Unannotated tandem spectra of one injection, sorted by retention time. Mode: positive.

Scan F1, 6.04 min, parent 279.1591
**50-100%** 149.0232
**20-50%** 57.0706
**5-20%** 67.0548 81.0703 93.0702 95.0859 107.0857 137.0596
**0-5%** 55.0549 69.0705 71.0861 79.0546 82.0737 83.0860 91.0547 94.0735 95.0495 96.0891 99.0443 105.0703 108.0892 109.0652 109.1016 119.0857 121.1012 123.1168 131.0857 133.1010 135.1167 138.0628 145.1011 147.1168 150.0265 159.1168 167.0340 201.1634

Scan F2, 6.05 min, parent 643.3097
**50-100%** 643.3081
**5-20%** 581.3022 599.2891
**0-5%** 64.9331 77.9543 109.1012 223.8002 281.1709 292.7525 341.1345 355.9845 385.1269 414.1462 630.3204

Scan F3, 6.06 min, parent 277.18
**50-100%** 137.0596
**20-50%** 81.0704 93.0703
**5-20%** 55.0549 67.0548 69.0705 79.0547 81.0340 83.0858 91.0545 95.0494 95.0859 105.0702 107.0858 109.0651 109.1014 111.0443 119.0858 121.1012 133.1013 135.1168 147.1166 149.1322 161.0963 161.1322
**0-5%** 57.0704 83.0495 97.1013 131.0853 135.0804 138.0627 151.1114 157.1010 171.1167 175.1118 185.1323

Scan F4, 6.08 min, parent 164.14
**50-100%** 113.9638 164.1432
**5-20%** 72.9376 90.9481 131.9741
**0-5%** 71.9298 89.9403 99.9483 100.0246 107.0856 114.9648 115.9432 116.9721 133.9532 135.1037 154.9895

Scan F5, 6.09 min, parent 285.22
**50-100%** 131.0855 145.1011 239.1788 285.2211
**20-50%** 81.0704 95.0859 105.0702 107.0859 109.1014 133.1012 147.1168 155.0854 157.1008 159.1169 161.1320 169.1012 171.1167 173.1324 183.1165 197.1328 199.1480 201.1637 227.1788 233.8997 267.2102
**5-20%** 93.0702 116.9722 119.0854 121.1013 143.0856 175.1479 185.1324 211.1478 225.1631 238.8785 257.1897

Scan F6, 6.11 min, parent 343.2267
**50-100%** 173.1323 201.1636 343.2264
**20-50%** 105.0700 121.1012 131.0856 145.1011 157.1009 159.1167 171.1165 199.1482 255.1741 255.2105 283.2055 301.2159
**5-20%** 81.0703 93.0702 95.0858 107.0857 109.1015 119.0855 133.1008 135.1166 143.0856 147.1165 149.0956 161.1322 185.1324 187.1479 211.1479 213.1636 227.1792 237.1636 240.2320 241.1954 265.1954

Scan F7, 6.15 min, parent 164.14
**50-100%** 113.9638 164.1432
**5-20%** 72.9376 90.9481 131.9742
**0-5%** 71.9298 89.9401 93.0702 99.9482 100.0245 107.0496 107.0857 115.9431 119.0857 135.1040 137.0594 137.0956 140.9726 147.0803 154.9905

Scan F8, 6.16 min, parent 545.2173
**50-100%** 219.0649
**20-50%** 204.0414 233.0805
**5-20%** 161.0595 220.0676
**0-5%** 107.0856 189.0542 205.0484 207.0648 218.0567 229.0496 234.0839 247.0957 259.0966 285.1115 297.1117 299.1273 311.1267 313.1437 437.1214

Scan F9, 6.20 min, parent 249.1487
**50-100%** 145.1012
**20-50%** 95.0859 105.0702 107.0859 109.1014 119.0858 147.1168 161.0961 161.1321 163.1117 179.1432 203.1432 249.1470
**5-20%** 57.0705 81.0704 93.0702 99.0445 121.0647 121.1014 131.0860 133.1012 135.1168 137.0596 143.0856 147.0806 159.1167 165.1273 173.0964 175.1118 175.1484 185.1325 189.0911 189.1274 203.8813 207.1377 231.1379

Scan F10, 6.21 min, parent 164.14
**50-100%** 113.9640 164.1435
**5-20%** 72.9377 90.9482 131.9744
**0-5%** 55.9351 71.9298 81.0702 89.9404 93.0703 95.0861 99.9484 100.0248 105.0703 107.0859 115.9432 119.0856 121.1011 133.9535 135.1166 145.1015 149.1197 154.9901

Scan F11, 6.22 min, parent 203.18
**50-100%** 95.0859 147.1167 203.1796
**20-50%** 81.0704 84.9602 105.0702 107.0859 109.1014 119.0858 121.1013 133.1011 161.1324
**5-20%** 67.0547 69.0704 79.0550 91.0543 93.0702 96.0892 116.9519 123.1167 143.0855 145.1012 146.1046 148.1203 160.1213 175.1485 180.9842
**0-5%** 55.0548 57.0705 106.0736 111.9686 135.1169 147.0801 159.1165 161.0964 162.9734

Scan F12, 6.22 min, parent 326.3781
**50-100%** 326.3780
**5-20%** 186.2217 239.1792
**0-5%** 57.0706 71.0859 81.0706 95.0858 109.1018 146.8580 155.0853 169.1020 183.1168 267.2110

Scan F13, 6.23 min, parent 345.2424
**50-100%** 109.1014 131.0851 145.1010 159.1163 173.1322 239.1791 267.2113
**20-50%** 55.0548 81.0703 83.0859 93.0702 95.0858 105.0701 107.0857 119.0856 121.1013 127.1115 133.1009 135.1167 143.0857 147.1167 157.1011 169.1013 171.1165 183.1169 185.1323 197.1324 199.1483 211.1477 227.1789 257.1890 285.2208
**5-20%** 69.0704 155.0852 175.1481 213.1641

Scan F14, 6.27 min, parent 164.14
**50-100%** 113.9637 164.1431
**5-20%** 72.9376 90.9479 131.9741
**0-5%** 71.9298 81.0703 89.9401 93.0702 99.9483 100.0245 107.0856 115.9429 121.1011 133.9533 135.1040 140.9721 154.9899

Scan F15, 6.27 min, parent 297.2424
**50-100%** 95.0858 183.1378
**20-50%** 57.0705 64.0061 71.0860 81.0703 169.1587
**5-20%** 55.0548 57.0341 64.0024 67.0548 69.0704 83.0859 93.0702 97.1014 109.1015 121.1012 141.1272 251.2365
**0-5%** 60.0449 71.0133 79.0544 97.0653 105.0701 107.0857 119.0854 123.1168 127.1115 135.1167 138.1277 145.1012 149.0956 149.1322 151.1473 184.1409 219.8676

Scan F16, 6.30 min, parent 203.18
**50-100%** 95.0858 147.1167 203.1793
**20-50%** 81.0704 93.0702 105.0700 107.0857 109.1013 119.0856 121.1012 133.1011 161.1320
**5-20%** 67.0547 69.0705 79.0544 83.0861 84.9603 91.0545 116.9516 123.1169 135.1167 175.1481
**0-5%** 55.0549 57.0705 96.0893 120.0887 129.0694 134.9619 143.0855 145.1012 146.1046 148.1201 159.1163 162.1365 162.9734 180.9834

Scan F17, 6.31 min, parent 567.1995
**50-100%** 295.0937
**5-20%** 296.0982 567.1985
**0-5%** 119.0858 137.8325 304.0975

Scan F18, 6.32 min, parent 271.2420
**50-100%** 81.0703 95.0858 109.1013 175.1479 271.2416
**20-50%** 93.0701 105.0700 107.0857 119.0856 121.1013 123.1168 133.1011 135.1167 147.1167 149.1324 161.1323 189.1635 201.1636 215.1794
**5-20%** 55.0548 67.0547 69.0703 79.0546 83.0859 91.0545 97.1015 111.1170 131.0854 137.1325 145.1011 159.1169 163.1478 173.1324 177.1637 187.1478 229.1944

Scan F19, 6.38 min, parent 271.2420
**50-100%** 81.0703 95.0858 109.1013 161.1323 175.1479 189.1636 271.2418
**20-50%** 67.0548 93.0701 105.0701 107.0857 119.0855 121.1013 123.1169 133.1012 135.1169 147.1165 149.1322 163.1479 201.1637 215.1790
**5-20%** 55.0548 69.0704 79.0545 83.0859 91.0546 97.1015 111.1167 131.0852 137.1324 145.1012 159.1166 173.1325 177.1637 187.1481 229.1948

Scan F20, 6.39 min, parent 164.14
**50-100%** 113.9638 164.1431
**5-20%** 72.9376 90.9480 131.9741
**0-5%** 55.9350 63.9690 71.9297 89.9402 99.9483 100.0248 107.0856 107.9506 108.9583 114.9645 115.9431 121.1013 133.9536 135.1038 140.9719 154.9901

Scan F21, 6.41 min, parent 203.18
**50-100%** 95.0858 109.1013 147.1167 203.1795
**20-50%** 81.0703 93.0703 105.0701 107.0857 119.0855 121.1013 133.1011 161.1324
**5-20%** 69.0703 79.0547 84.9601 91.0545 116.9516 123.1170 143.0855 146.1046 159.1163 160.1203 175.1482
**0-5%** 67.0547 83.0860 106.0734 108.0888 111.9684 112.9670 132.0885 134.9623 135.1169 145.1010 157.1009 161.0960 180.9844

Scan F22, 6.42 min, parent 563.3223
**50-100%** 57.0706 71.0861 95.0858 145.1011 189.0908 213.0909 225.1273 237.1271 253.1221 255.1378 271.1320 281.1173 283.1324 299.1272 301.1428 345.1323
**20-50%** 67.0548 83.0496 85.1015 119.0856 171.0801 173.0960 185.0959 187.1117 197.0966 199.0755 201.0907 209.1318 211.1109 215.1063 227.1428 239.1059 243.1375 257.1165 317.1376 327.1229

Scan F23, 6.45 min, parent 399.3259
**50-100%** 81.0703 95.0858 137.1324
**20-50%** 64.0120 109.1014 121.1012 123.1168 135.1169
**5-20%** 57.0705 60.0451 67.0547 69.0704 71.0861 83.0857 93.0703 97.1016 107.0859 133.1008 147.1166 149.1326 159.1167 161.1324 173.1326 175.1485 179.1794 191.1786 201.1636 203.1794 215.1791 219.1383 296.2944
**0-5%** 55.0549 101.0600 105.0704 111.0445 119.0854

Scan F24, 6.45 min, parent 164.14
**50-100%** 113.9638 164.1432
**5-20%** 72.9376 90.9481 131.9742
**0-5%** 55.9350 89.9402 99.9483 100.0247 107.0858 107.9505 114.9662 115.9435 133.9538 135.1039 140.9718 154.9896

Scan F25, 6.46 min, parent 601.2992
**50-100%** 357.1316 539.2965 583.2845
**20-50%** 339.1198 555.2940
**5-20%** 149.1780 160.9420 317.1379 401.1188 419.1235 586.6091 601.2984

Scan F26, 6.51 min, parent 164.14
**50-100%** 113.9637 164.1431
**5-20%** 72.9376 90.9480 109.0649 131.9741
**0-5%** 71.9298 79.0546 81.0702 89.9402 99.9485 100.0247 107.0858 107.9505 114.9652 115.9428 133.9532 135.1040 137.0595 154.9895

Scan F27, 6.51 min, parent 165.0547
**50-100%** 165.0544
**20-50%** 115.9641
**5-20%** 109.0649 113.9638 116.9720
**0-5%** 72.9376 74.9380 79.0547 81.0704 84.9461 90.9480 94.0412 98.9615 102.9565 114.9658 131.9741 133.9745 137.0596 142.9662

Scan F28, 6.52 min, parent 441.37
**50-100%** 81.0703 95.0858 107.0857 109.1015 121.1012 123.1170 135.1165
**20-50%** 69.0705 83.0859 89.0600 93.0703 105.0703 119.0855 133.1011 137.1326 147.1168 149.1324 159.1165 161.1322 163.1479 173.1324 175.1482 187.1482 189.1636 191.1792 201.1638 203.1795 215.1796
**5-20%** 57.0706 97.1015 111.0807 121.0642 125.0962 145.1012 177.1637 219.1745

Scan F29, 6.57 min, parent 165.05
**50-100%** 115.9642
**20-50%** 113.9638 116.9720
**5-20%** 72.9376 131.9742 133.9745 142.9662
**0-5%** 57.9354 74.9379 84.9461 90.9481 98.9616 102.9566 109.0650 114.9656 135.1037 137.0595 142.9752 156.9902

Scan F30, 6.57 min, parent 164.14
**50-100%** 113.9638 164.1432
**20-50%** 131.9742
**5-20%** 72.9376 90.9480
**0-5%** 55.9351 71.9298 81.0704 89.9402 93.0703 99.9483 100.0245 107.0857 109.0651 115.9427 121.1012 133.9535 135.1037 140.9726 140.9841 149.1200 154.9900

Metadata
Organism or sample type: Euphorbiaceae
Acquired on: Q-Exactive Plus
Study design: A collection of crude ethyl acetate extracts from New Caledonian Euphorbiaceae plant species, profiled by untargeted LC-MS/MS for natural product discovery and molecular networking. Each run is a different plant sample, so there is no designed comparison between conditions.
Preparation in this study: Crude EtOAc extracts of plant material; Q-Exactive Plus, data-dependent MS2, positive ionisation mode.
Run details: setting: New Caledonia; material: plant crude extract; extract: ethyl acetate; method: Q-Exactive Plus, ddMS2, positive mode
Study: New Caledonian Euphorbiaceae part1
